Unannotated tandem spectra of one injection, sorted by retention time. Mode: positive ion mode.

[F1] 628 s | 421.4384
No.;m/e;Intensity
1;54.998;7
2;112.119;10
3;124.120;11
4;133.135;9
5;144.176;9
6;145.139;7
7;149.062;6
8;174.187;9
9;182.131;10
10;211.144;16
11;243.199;7
12;287.274;8
13;321.249;7
14;322.240;8
15;339.764;8
16;352.849;7
17;363.284;8
18;376.360;9
19;378.236;8
20;419.318;9
21;419.405;9
22;421.439;100

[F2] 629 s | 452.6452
No.;m/e;Intensity
1;109.127;93
2;119.121;91
3;121.139;100
4;125.167;82
5;135.157;82
6;149.062;74
7;158.199;93
8;188.150;88
9;226.198;79
10;229.071;72
11;253.184;75
12;315.276;82
13;350.925;76
14;368.655;99
15;371.075;100
16;382.961;97
17;393.478;88
18;405.402;85
19;434.512;72
20;444.834;76
21;450.538;85
22;450.707;74

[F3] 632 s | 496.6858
No.;m/e;Intensity
1;339.073;3
2;348.257;3
3;478.670;12
4;479.681;5
5;494.704;100
6;496.686;80

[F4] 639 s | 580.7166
No.;m/e;Intensity
1;123.130;12
2;125.148;13
3;132.000;11
4;132.121;12
5;174.174;13
6;177.140;11
7;191.130;12
8;205.803;11
9;240.295;14
10;244.302;11
11;254.319;51
12;255.323;11
13;268.334;17
14;280.312;12
15;282.353;100
16;285.354;12
17;303.265;12
18;352.330;11
19;512.077;12
20;520.656;35
21;524.655;16
22;580.722;22

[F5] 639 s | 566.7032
No.;m/e;Intensity
1;109.116;44
2;149.042;32
3;180.127;37
4;195.093;30
5;215.176;27
6;226.279;42
7;237.768;37
8;241.297;29
9;254.319;54
10;265.318;52
11;268.335;100
12;282.239;28
13;284.333;36
14;286.342;42
15;301.342;29
16;412.474;31
17;450.552;28
18;520.653;40
19;522.628;40
20;563.125;27
21;564.686;65
22;566.709;52

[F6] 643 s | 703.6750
No.;m/e;Intensity
1;86.058;10
2;125.013;12
3;125.121;6
4;127.160;7
5;177.132;6
6;184.099;100
7;184.154;9
8;185.103;24
9;186.101;7
10;217.181;7
11;221.119;6
12;249.167;6
13;264.311;7
14;307.352;7
15;350.206;6
16;443.457;6
17;448.503;6
18;508.682;7
19;522.655;17
20;576.435;7
21;689.564;6
22;700.851;7

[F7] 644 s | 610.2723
No.;m/e;Intensity
1;132.121;14
2;149.064;16
3;221.114;25
4;239.129;42
5;240.128;18
6;254.320;16
7;267.039;12
8;281.088;15
9;283.352;16
10;284.334;15
11;285.054;13
12;299.106;38
13;345.026;15
14;355.121;100
15;356.123;23
16;357.118;18
17;415.096;23
18;419.052;15
19;520.651;15
20;521.660;17
21;522.668;17
22;538.675;11

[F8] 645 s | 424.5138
No.;m/e;Intensity
1;95.114;14
2;113.108;11
3;113.938;11
4;123.102;11
5;158.182;10
6;178.092;11
7;215.232;11
8;228.261;20
9;229.270;13
10;235.280;14
11;256.297;11
12;267.160;10
13;271.323;11
14;283.929;10
15;286.137;11
16;290.238;10
17;292.287;11
18;300.242;15
19;311.177;11
20;380.311;11
21;422.405;12
22;424.512;100

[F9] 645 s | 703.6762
No.;m/e;Intensity
1;117.104;6
2;118.984;5
3;123.139;8
4;132.121;5
5;181.161;7
6;184.099;100
7;185.108;10
8;253.320;6
9;265.198;5
10;280.296;6
11;281.092;6
12;286.353;6
13;353.402;6
14;381.451;6
15;524.647;7
16;529.539;5
17;558.569;8
18;565.618;5
19;619.614;6
20;635.590;5
21;636.598;5
22;701.622;10

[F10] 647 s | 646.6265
No.;m/e;Intensity
1;109.076;16
2;124.087;25
3;132.098;14
4;150.054;13
5;150.108;13
6;179.076;14
7;210.116;14
8;249.172;17
9;252.267;23
10;264.268;73
11;269.264;13
12;282.275;28
13;284.292;23
14;286.308;20
15;308.278;14
16;324.152;15
17;362.297;15
18;424.423;13
19;426.395;14
20;627.642;13
21;644.620;35
22;646.632;100

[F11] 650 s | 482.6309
No.;m/e;Intensity
1;91.074;39
2;109.134;47
3;119.113;43
4;147.146;80
5;164.215;37
6;200.245;49
7;205.888;39
8;211.153;55
9;213.151;42
10;224.136;41
11;236.291;43
12;239.031;38
13;242.300;50
14;256.317;100
15;366.339;38
16;395.872;40
17;400.708;43
18;450.553;39
19;480.289;46
20;480.336;57
21;480.476;41
22;480.524;46

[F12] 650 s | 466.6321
No.;m/e;Intensity
1;109.123;75
2;121.124;73
3;124.116;92
4;125.119;78
5;131.108;84
6;144.168;100
7;149.161;92
8;186.220;72
9;193.108;80
10;195.158;83
11;230.290;83
12;371.406;72
13;378.326;86
14;409.505;75
15;412.498;75
16;419.472;86
17;443.437;83
18;464.419;86
19;464.533;89

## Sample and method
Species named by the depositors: Pseudomonas aeruginosa group
MS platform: maXis
Sample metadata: setting: pH 6; material: sputum culture in artificial CF medium
Dataset: WinCF pH Experiments
